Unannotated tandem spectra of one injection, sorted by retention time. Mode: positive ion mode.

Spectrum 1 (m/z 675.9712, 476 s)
87.0500 24
115.0808 16
117.0961 70
131.0748 100
133.0863 18
175.1377 31
233.1778 36
642.4387 36
672.4419 29
674.3971 16

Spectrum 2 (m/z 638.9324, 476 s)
81.0370 17
103.0792 37
117.0974 28
131.0742 100
189.1177 32
605.3852 67
605.8966 36
612.3941 17
635.4089 42
637.3932 19

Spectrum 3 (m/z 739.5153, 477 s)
86.1031 34
116.0756 33
117.0963 34
120.0848 34
175.1376 17
263.1433 67
459.3604 63
477.3684 15
737.4880 100
737.9897 82

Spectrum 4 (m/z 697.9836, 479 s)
103.0452 29
117.0954 100
175.1369 53
233.1759 31
449.2361 23
507.2802 18
623.3580 19
681.4020 18
694.4626 31
694.9687 27

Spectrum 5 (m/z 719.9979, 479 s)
87.0496 33
99.0868 44
117.0957 100
131.0739 33
157.1092 35
157.1260 35
175.1381 97
233.1777 53
716.4794 81
716.9810 51

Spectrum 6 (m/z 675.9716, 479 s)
87.0494 18
99.0849 24
103.0449 21
108.0898 31
117.0955 100
133.0914 24
175.1379 61
233.1783 26
313.1997 16
637.3792 22

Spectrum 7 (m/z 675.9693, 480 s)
87.0488 24
99.0871 26
103.0440 33
117.0960 100
157.1268 27
175.1374 69
233.1774 32
405.2101 20
579.3337 21
637.3799 21

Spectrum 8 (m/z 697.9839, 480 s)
87.0514 23
99.0851 27
117.0954 100
175.1361 70
233.1761 34
391.1962 20
449.2409 24
681.4022 30
694.4601 32
694.9634 25

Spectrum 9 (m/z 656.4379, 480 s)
103.0425 30
108.0922 27
117.0961 93
157.1229 29
175.1374 100
233.1779 43
389.2534 26
419.2227 38
535.3096 34
627.4196 29

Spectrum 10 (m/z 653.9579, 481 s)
87.0495 27
103.0448 29
117.0960 100
175.1388 79
233.1788 41
361.1840 28
389.2539 24
419.2290 22
593.3482 25
651.3986 22

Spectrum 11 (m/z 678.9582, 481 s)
99.0852 34
103.0434 30
117.0963 100
157.1076 34
175.1373 58
233.1786 30
389.2547 32
521.2955 38
579.3408 34
637.3819 40

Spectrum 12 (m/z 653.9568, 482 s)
103.0443 48
117.0957 100
157.1267 26
175.1375 65
186.1287 25
233.1818 32
419.2277 32
477.2696 24
593.3578 29
651.3948 25

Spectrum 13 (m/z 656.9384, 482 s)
103.0432 53
117.0958 100
175.1385 86
233.1797 35
361.1871 35
389.2527 37
419.2291 38
535.3129 36
593.3519 58
651.4003 51

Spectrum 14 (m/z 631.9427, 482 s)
87.0482 30
99.0862 23
103.0440 49
108.0903 32
115.0822 28
117.0960 100
157.1281 32
175.1366 61
233.1786 33
607.3702 23

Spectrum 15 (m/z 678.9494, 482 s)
99.0861 41
117.0967 100
157.1087 38
157.1272 52
175.1383 81
233.1782 58
313.2030 54
389.2556 47
405.2128 40
637.3879 81

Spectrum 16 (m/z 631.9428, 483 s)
103.0437 28
117.0959 100
157.1266 32
175.1372 64
233.1797 40
375.2016 26
433.2447 36
491.2849 31
549.3253 30
607.3682 38

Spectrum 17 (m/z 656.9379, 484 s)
103.0447 43
117.0957 100
175.1371 76
233.1790 58
389.2547 45
419.2272 50
447.2958 50
535.3099 49
593.3553 42
651.3951 44

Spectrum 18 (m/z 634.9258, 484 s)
103.0440 80
117.0960 100
157.1084 48
175.1363 90
375.2025 62
433.2416 65
491.2857 68
549.3271 48
605.4080 67
607.3653 55

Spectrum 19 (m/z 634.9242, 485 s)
103.0442 28
117.0959 100
175.1371 62
313.2010 34
375.2001 37
433.2404 39
491.2855 30
549.3244 35
605.4082 39
607.3677 51

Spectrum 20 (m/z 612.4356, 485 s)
87.0495 34
108.0898 39
115.0803 23
117.0946 100
157.1273 35
175.1379 61
233.1773 34
313.1998 22
583.3967 39
583.9000 25

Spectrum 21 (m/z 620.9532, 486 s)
103.0448 65
117.0962 100
161.0857 52
175.1360 95
375.2001 43
433.2399 50
540.0084 82
549.3221 43
607.3618 51
619.3837 78

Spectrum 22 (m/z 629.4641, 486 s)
103.0429 8
117.0971 18
175.1390 15
233.1791 9
389.2492 8
549.3267 10
607.3611 9
626.3991 16
627.4205 100
627.9215 57

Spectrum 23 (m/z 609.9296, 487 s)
87.0506 36
108.0911 31
117.0954 100
175.1383 80
233.1795 31
389.2558 31
447.2596 58
447.2996 36
563.3372 34
583.3920 36

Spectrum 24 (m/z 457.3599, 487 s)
165.0956 100

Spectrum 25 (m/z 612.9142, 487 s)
117.0615 40
117.0954 100
175.1377 61
313.2027 42
389.2179 64
447.2598 45
505.2978 43
563.3370 56
583.3975 52
583.8938 56

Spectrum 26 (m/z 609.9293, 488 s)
117.0594 42
117.0959 100
157.1267 32
175.1379 47
233.1785 33
389.2202 32
447.2581 50
505.2974 39
563.3377 32
583.3923 54

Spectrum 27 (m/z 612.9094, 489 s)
117.0597 61
117.0957 100
175.1365 97
233.1772 46
313.2034 52
389.2169 72
447.2576 59
505.3048 44
563.3389 63
583.3953 61

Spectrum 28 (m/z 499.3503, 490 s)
89.0642 2
335.1985 2
481.3309 4
497.3590 13
499.3429 100

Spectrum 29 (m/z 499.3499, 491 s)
175.1492 12
481.3333 14
497.3215 33
497.3627 100

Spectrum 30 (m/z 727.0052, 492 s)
103.0441 27
108.0914 38
117.0965 100
157.1259 25
175.1369 95
186.1284 45
233.1790 48
389.2520 30
681.4098 26
723.4856 77

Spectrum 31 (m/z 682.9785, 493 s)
99.0857 39
103.0442 32
115.0785 28
117.0954 100
157.1257 39
175.1371 65
233.1781 27
361.1880 27
389.2504 29
419.2271 28

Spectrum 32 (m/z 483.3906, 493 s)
321.2776 10
331.2621 13
453.3712 11
480.3203 12
481.3667 100

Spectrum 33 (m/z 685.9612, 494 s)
117.0963 100
157.1083 41
175.1365 72
186.1271 37
419.2284 50
447.2962 42
477.2706 48
535.3093 43
593.3540 57
651.3926 53

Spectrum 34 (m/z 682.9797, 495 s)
103.0435 32
108.0917 26
117.0955 100
157.1074 32
175.1381 73
233.1787 33
419.2265 26
477.2726 25
593.3515 27
651.3954 28

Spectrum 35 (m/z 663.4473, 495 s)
103.0440 43
117.0962 82
157.1262 44
175.1373 100
186.1279 31
233.1786 43
375.2000 44
433.2440 42
491.2795 29
607.3671 36

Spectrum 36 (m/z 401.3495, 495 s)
97.0699 61
109.0697 100
109.1066 15
121.1060 13
123.0856 17
135.1209 15
161.1361 13
299.2426 23
383.3334 28
401.3442 48

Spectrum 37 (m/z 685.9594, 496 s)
103.0441 30
117.0957 100
175.1367 74
233.1773 33
361.1873 34
389.2560 27
419.2260 32
477.2714 38
535.3084 34
651.3943 33

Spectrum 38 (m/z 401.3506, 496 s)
95.0901 9
97.0702 70
109.0697 100
110.0725 9
121.1055 9
123.0852 18
147.1219 11
161.1364 9
299.2409 15
383.3331 25

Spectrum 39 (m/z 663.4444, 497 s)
103.0442 53
117.0964 93
157.1078 55
175.1369 100
186.1290 32
389.2539 50
433.2431 51
491.2895 50
549.3256 45
607.3691 50

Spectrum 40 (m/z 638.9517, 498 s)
87.0494 27
99.0865 33
108.0894 23
117.0585 30
117.0958 100
157.1281 26
175.1368 67
233.1752 28
389.2543 26
563.3334 24

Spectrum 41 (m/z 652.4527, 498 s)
103.0445 95
115.0797 46
117.0956 100
175.1377 88
233.1822 52
433.2422 41
549.3250 49
607.3766 42
648.9218 40
650.0729 37

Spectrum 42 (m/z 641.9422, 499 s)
87.0484 37
99.0853 36
117.0947 100
157.1058 35
175.1378 97
389.2527 54
447.2585 56
505.3016 43
612.4169 55
612.9174 39

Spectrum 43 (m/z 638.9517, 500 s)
108.0910 24
117.0590 36
117.0955 100
157.1276 32
175.1380 57
233.1779 30
447.2605 38
505.3015 27
612.4164 39
621.3831 34

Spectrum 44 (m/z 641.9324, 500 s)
117.0968 100
175.1357 87
186.1282 65
447.2594 62
447.2928 64
505.2979 60
563.3462 67
612.4147 89
612.9227 55
621.3922 64

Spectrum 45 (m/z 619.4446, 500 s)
87.0515 51
99.0864 40
108.0912 100
117.0976 84
157.1273 41
175.1345 63
233.1791 22
540.0109 69
583.3995 35
583.8837 24

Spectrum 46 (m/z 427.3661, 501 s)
69.0769 7
149.1017 19
165.0953 100
166.0980 11
175.1170 8
177.0960 14
177.1323 10
191.1102 14
205.1267 14
219.1427 7

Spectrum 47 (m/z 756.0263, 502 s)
99.0868 31
103.0445 43
108.0909 42
117.0956 100
175.1373 80
233.1785 67
623.3627 30
681.4083 34
739.4423 29
752.5049 44

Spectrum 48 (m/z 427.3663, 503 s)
109.1039 5
137.1013 5
149.0996 16
165.0952 100
166.0989 6
177.0935 12
189.0966 6
191.1113 12
203.1084 8
205.1258 11

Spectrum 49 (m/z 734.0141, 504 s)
87.0500 32
103.0449 27
115.0808 34
117.0950 100
157.1087 26
157.1264 32
175.1369 66
186.1281 28
233.1788 52
447.2937 25

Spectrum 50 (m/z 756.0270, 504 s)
99.0855 32
108.0910 28
117.0959 100
157.1264 42
175.1359 78
186.1282 52
233.1797 48
447.2977 32
507.2872 30
752.5046 71

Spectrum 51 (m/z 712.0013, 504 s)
99.0850 30
103.0438 27
117.0960 100
157.1266 38
175.1364 92
233.1780 39
389.2555 36
447.2938 27
593.3484 29
709.4335 27

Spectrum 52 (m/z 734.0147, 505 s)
99.0849 29
115.0797 27
117.0962 100
157.1271 26
175.1377 80
233.1777 34
389.2563 27
521.2938 21
695.4243 22
730.5026 25

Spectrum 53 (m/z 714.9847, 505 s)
103.0446 36
117.0962 100
175.1375 70
389.2537 33
447.2976 34
477.2693 46
535.3092 34
593.3542 39
651.3947 39
709.4366 43

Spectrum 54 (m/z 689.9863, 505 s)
99.0854 26
115.0816 22
117.0954 100
157.1277 36
175.1377 70
233.1800 36
433.2458 23
549.3246 22
607.3673 27
665.4096 22

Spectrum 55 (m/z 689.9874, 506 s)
103.0442 38
108.0908 24
117.0960 100
157.1079 26
157.1265 36
175.1366 77
233.1785 30
389.2526 33
491.2858 28
549.3253 27

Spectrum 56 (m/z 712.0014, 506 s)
115.0796 40
117.0952 90
157.1089 30
157.1262 31
175.1376 100
233.1790 44
389.2526 30
447.2934 31
593.3530 29
709.4345 39

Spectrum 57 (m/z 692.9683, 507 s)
117.0960 100
175.1371 85
233.1786 39
375.2019 39
389.2504 40
433.2400 39
447.2963 43
549.3268 54
607.3702 42
665.4123 45

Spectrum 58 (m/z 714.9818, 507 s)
117.0970 100
157.1255 46
175.1379 89
233.1795 62
361.1867 50
389.2544 46
419.2224 48
477.2694 46
651.3915 41
709.4353 45

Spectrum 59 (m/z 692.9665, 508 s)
103.0440 42
117.0959 100
175.1371 74
186.1265 51
233.1796 43
389.2553 53
433.2433 47
491.2859 50
607.3664 44
665.4106 50

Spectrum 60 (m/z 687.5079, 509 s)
103.0438 24
117.0966 60
157.1087 24
175.1373 80
233.1772 41
433.2420 25
447.2951 24
607.3632 30
685.4637 100
685.9662 73

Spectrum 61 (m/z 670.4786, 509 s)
87.0494 53
99.0864 44
108.0902 45
115.0805 91
117.0607 56
117.0956 100
175.1374 96
233.1792 50
447.2591 61
621.3900 50

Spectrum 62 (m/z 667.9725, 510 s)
87.0507 26
108.0901 21
115.0797 22
117.0590 22
117.0959 100
133.0922 20
175.1370 85
233.1791 53
389.2562 31
447.2545 21

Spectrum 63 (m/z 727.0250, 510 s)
87.0494 27
99.0859 28
108.0916 25
115.0814 39
117.0960 96
131.0760 28
175.1373 100
186.1300 21
233.1774 36
505.3376 26

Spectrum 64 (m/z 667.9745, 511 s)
117.0587 45
117.0953 100
175.1379 81
233.1768 49
389.2532 31
447.2606 32
447.2907 31
621.3823 33
665.0999 32
665.4373 33

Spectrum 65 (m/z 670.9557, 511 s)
117.0954 100
157.1073 43
175.1387 79
233.1784 52
389.2180 67
389.2542 65
447.2635 89
505.3005 81
563.3409 54
621.3871 47

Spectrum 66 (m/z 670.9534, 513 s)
115.0798 58
117.0963 100
157.1078 51
175.1360 85
233.1789 52
389.2553 65
447.2596 75
447.2934 73
505.3098 53
621.3789 53

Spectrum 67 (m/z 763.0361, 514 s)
99.0860 36
103.0441 29
115.0806 30
117.0959 100
157.1255 29
175.1374 79
233.1780 60
389.2501 31
637.3737 27
753.4616 41

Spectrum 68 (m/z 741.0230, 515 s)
99.0857 26
103.0433 33
115.0808 28
117.0957 100
157.1265 46
175.1371 93
186.1282 29
233.1798 52
447.2950 28
737.4966 27

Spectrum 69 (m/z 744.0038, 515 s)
99.0850 33
117.0958 100
175.1366 62
389.2544 52
447.2931 38
477.2693 32
505.3343 39
563.3781 36
651.3947 34
709.4304 33

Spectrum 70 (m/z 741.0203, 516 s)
99.0852 32
103.0444 33
115.0810 32
117.0958 100
157.1262 44
175.1368 98
233.1777 43
389.2521 30
447.2936 29
651.3975 29

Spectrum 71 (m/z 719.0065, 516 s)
99.0852 34
103.0433 34
108.0902 40
115.0810 30
117.0955 100
157.1071 42
175.1364 85
233.1775 57
549.3250 37
607.3688 28

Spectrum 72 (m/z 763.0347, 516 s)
99.0852 36
103.0436 29
117.0959 100
157.1094 34
157.1257 29
175.1365 81
233.1796 41
389.2527 28
695.4160 33
759.5123 51

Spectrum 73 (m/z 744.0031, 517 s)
99.0854 49
117.0960 100
157.1077 55
157.1267 50
175.1368 95
233.1783 47
389.2536 53
447.2948 63
535.3110 44
593.3527 44

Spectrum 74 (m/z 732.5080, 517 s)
87.0498 30
99.0853 29
103.0428 24
115.0802 38
117.0961 100
157.1258 31
175.1365 77
233.1792 42
728.9638 26
729.4678 30

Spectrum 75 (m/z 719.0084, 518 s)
103.0450 49
117.0957 100
157.1265 50
175.1373 85
233.1779 50
389.2531 42
433.2422 34
447.2911 36
491.2823 41
665.4102 37

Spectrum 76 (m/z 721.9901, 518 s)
117.0960 100
175.1376 76
186.1277 35
233.1788 50
389.2517 51
433.2442 34
447.2963 34
549.3242 37
607.3680 61
665.4088 36

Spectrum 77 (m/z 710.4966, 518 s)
103.0451 39
115.0796 26
117.0957 100
157.1268 31
175.1370 72
375.2025 28
491.2864 32
549.3253 34
607.3690 26
665.4111 38

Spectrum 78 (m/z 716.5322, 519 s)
103.0446 33
117.0960 100
157.1264 33
175.1378 72
233.1785 36
713.4642 64
713.7981 34
714.1403 40
714.4739 53
714.9834 46

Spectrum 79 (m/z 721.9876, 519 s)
117.0962 100
157.1089 45
157.1267 39
175.1370 75
233.1783 35
389.2526 40
433.2453 43
447.2946 37
549.3307 36
607.3661 38

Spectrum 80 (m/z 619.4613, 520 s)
99.0859 44
115.0801 37
117.0961 100
133.0889 43
157.1276 37
175.1373 65
233.1762 39
389.2540 52
447.2931 43
540.0045 42

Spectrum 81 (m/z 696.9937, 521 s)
99.0859 33
115.0808 31
117.0964 100
157.1077 32
157.1266 32
175.1362 86
233.1783 55
447.2635 30
447.2939 31
621.3926 36

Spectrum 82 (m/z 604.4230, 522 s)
117.0963 100
133.0905 56
175.1366 59
177.1147 43
389.2546 73
437.2402 47
447.2928 85
495.2809 47
505.3395 56
563.3746 52

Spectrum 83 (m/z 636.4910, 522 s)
99.0849 25
117.0956 100
157.1254 32
175.1371 68
233.1779 48
389.2544 69
447.2934 53
505.3369 36
563.3860 31
621.4177 42

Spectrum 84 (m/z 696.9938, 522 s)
99.0858 27
117.0593 37
117.0960 100
157.1265 34
175.1370 49
233.1789 47
389.2528 28
447.2620 28
505.3021 29
563.3432 29

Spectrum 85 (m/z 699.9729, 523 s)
117.0956 17
175.1367 8
233.1774 6
331.2120 6
389.2520 9
447.2594 7
447.2951 8
505.3037 8
621.3837 6
699.9628 100

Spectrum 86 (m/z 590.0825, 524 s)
117.0953 88
133.0920 36
175.1364 86
331.2126 35
389.2516 100
393.2120 52
447.2929 95
451.2547 41
505.3339 59
567.3322 41

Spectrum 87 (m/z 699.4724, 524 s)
115.0794 36
117.0610 57
117.0956 98
175.1367 100
389.2186 36
389.2532 61
447.2938 52
505.2995 37
563.3438 37
621.3936 36

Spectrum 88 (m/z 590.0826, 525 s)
117.0964 100
133.0896 40
175.1366 53
331.2123 53
389.2559 44
447.2959 53
451.2542 41
505.3311 36
509.2961 54
563.3770 35

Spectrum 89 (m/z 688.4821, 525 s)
108.0918 33
117.0581 40
117.0954 99
157.1244 41
175.1361 100
233.1772 39
447.2601 37
563.3481 31
679.4254 31
685.4479 41

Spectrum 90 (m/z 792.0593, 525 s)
99.0859 33
115.0796 24
117.0958 100
157.1268 35
175.1368 77
186.1280 44
233.1776 55
389.2548 26
637.3782 23
695.4180 28

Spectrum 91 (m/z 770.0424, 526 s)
99.0849 35
115.0812 31
117.0963 100
157.1277 40
175.1371 75
186.1284 37
233.1788 48
447.2923 31
709.4362 28
767.4750 26

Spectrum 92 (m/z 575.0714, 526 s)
117.0965 100
133.0909 39
175.1360 67
313.2013 39
349.1834 31
389.2531 79
447.2953 68
505.3353 60
523.3062 31
563.3682 39

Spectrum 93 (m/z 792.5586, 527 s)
99.0853 38
115.0801 24
117.0960 100
157.1262 38
175.1370 79
233.1791 54
389.2516 36
447.2900 31
637.3745 26
753.4623 27

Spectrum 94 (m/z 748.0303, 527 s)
103.0441 35
108.0904 40
117.0951 97
157.1264 48
175.1372 82
233.1781 40
433.2406 43
744.8484 68
745.1801 100
745.5139 61

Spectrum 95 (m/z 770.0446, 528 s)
99.0854 34
115.0793 34
117.0960 100
157.1076 39
157.1267 46
175.1367 92
233.1781 47
447.2929 34
505.3338 40
593.3508 38

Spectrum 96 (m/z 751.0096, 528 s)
117.0964 100
157.1266 46
175.1362 71
186.1269 43
233.1777 54
389.2534 69
433.2439 49
447.2971 55
723.4507 59
747.8205 60

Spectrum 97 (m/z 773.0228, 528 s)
99.0856 44
117.0953 98
157.1262 51
175.1373 100
233.1778 55
389.2540 55
447.2934 48
505.3352 39
651.3909 42
709.4392 38

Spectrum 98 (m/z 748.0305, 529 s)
99.0862 39
103.0442 41
117.0959 100
157.1269 44
175.1370 78
233.1780 49
665.4093 40
744.8463 75
745.1818 93
745.5161 92

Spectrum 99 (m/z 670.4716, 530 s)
117.0952 80
157.1070 35
175.1382 58
313.2007 43
331.2102 41
389.2520 75
447.2947 100
505.3351 74
563.3799 66
621.4201 46

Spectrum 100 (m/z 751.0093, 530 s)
117.0958 100
157.1265 48
175.1361 78
233.1787 46
447.2946 58
491.2868 52
665.4067 49
723.4533 69
747.4867 63
747.8192 75

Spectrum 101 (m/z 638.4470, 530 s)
99.0854 37
115.0804 48
117.0963 100
133.0911 69
175.1373 86
233.1786 42
389.2522 80
447.2973 63
505.3379 65
621.4199 42

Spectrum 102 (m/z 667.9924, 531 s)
117.0966 100
175.1372 78
233.1785 48
313.2011 31
331.2142 38
389.2535 75
447.2946 99
505.3370 74
563.3783 58
621.4192 43

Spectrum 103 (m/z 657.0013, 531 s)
117.0946 61
157.1263 30
175.1373 66
233.1773 32
389.2534 52
447.2939 58
505.3375 43
654.7617 100
655.0917 87
655.4325 51

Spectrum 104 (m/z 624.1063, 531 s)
89.0648 12
117.0953 39
133.0904 20
157.1294 11
175.1372 22
233.1803 12
437.2404 15
447.2945 19
505.3372 14
622.0319 100

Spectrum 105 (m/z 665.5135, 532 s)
115.0804 36
117.0956 100
157.1269 43
175.1382 77
233.1793 51
389.2543 100
447.2939 85
505.3387 75
563.3801 42
621.4228 44

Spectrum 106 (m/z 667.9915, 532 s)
117.0955 100
157.1277 34
175.1369 71
233.1779 38
389.2537 73
447.2957 75
505.3342 69
563.3737 42
621.4196 35
664.4283 41

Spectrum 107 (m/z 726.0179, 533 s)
108.0909 30
117.0964 100
157.1270 44
175.1366 76
233.1766 38
389.2517 38
447.2607 28
447.2956 34
505.3345 30
563.3420 34

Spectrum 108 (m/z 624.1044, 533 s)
87.0495 13
117.0948 23
175.1361 15
389.2513 19
437.2377 15
447.2930 22
505.3356 18
553.3245 14
611.3633 16
622.0302 100

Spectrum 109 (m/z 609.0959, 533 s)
99.0857 31
117.0967 100
133.0920 36
175.1376 58
389.2529 44
393.2133 35
447.2979 44
505.3347 47
563.3785 33
567.3383 37

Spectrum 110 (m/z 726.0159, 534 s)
99.0855 34
108.0906 29
115.0806 32
117.0955 100
157.1261 41
175.1368 94
233.1789 45
389.2562 37
447.2931 32
679.4252 28

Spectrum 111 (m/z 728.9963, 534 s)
115.0795 48
117.0961 100
157.1094 43
157.1276 48
175.1371 89
233.1772 50
389.2529 57
447.2924 65
505.3045 44
505.3330 64

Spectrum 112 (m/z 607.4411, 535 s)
117.0955 100
133.0909 40
175.1363 46
331.2127 26
389.2567 59
393.2145 50
447.2959 70
505.3401 47
563.3762 52
567.3371 33

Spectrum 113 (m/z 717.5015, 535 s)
87.0490 26
99.0849 29
108.0902 33
115.0809 57
117.0587 28
117.0961 100
157.1270 27
175.1369 75
233.1769 31
447.2585 34

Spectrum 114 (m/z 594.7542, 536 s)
89.0652 38
117.0963 100
133.0912 41
175.1370 62
233.1794 40
331.2127 40
389.2526 65
447.2933 85
505.3344 73
563.3765 48

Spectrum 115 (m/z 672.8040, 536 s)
115.0809 8
117.0959 16
133.0905 16
157.1277 9
175.1364 13
177.1172 8
669.4531 22
669.9554 17
670.4562 100
670.9595 78

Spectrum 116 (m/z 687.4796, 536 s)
99.0862 50
115.0805 60
117.0954 100
133.0904 64
157.1272 46
175.1360 77
177.1182 51
233.1776 53
447.2935 43
505.3365 39

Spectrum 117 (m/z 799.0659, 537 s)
99.0856 30
103.0444 29
117.0960 100
157.1268 41
175.1369 74
186.1279 34
233.1790 41
389.2545 30
447.2953 32
651.3946 29

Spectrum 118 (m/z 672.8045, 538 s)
117.0957 31
133.0917 17
157.1280 13
175.1376 23
177.1177 15
233.1788 15
669.4462 26
669.9568 18
670.4575 100
670.9596 90

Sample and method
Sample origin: Mus musculus
MS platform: impact
Study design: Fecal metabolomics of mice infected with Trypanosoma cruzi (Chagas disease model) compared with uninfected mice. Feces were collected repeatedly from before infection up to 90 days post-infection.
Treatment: Trypanosoma cruzi infection (CL+Luc)
Health: Chagas disease (infected)
Extract: 50% methanol
Infection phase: post
Latitude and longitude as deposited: 32.84 N, 117.26 W
Method: LC-MS C18 positive ESI, maXis Impact
Time: day 17 post-infection
Material: feces
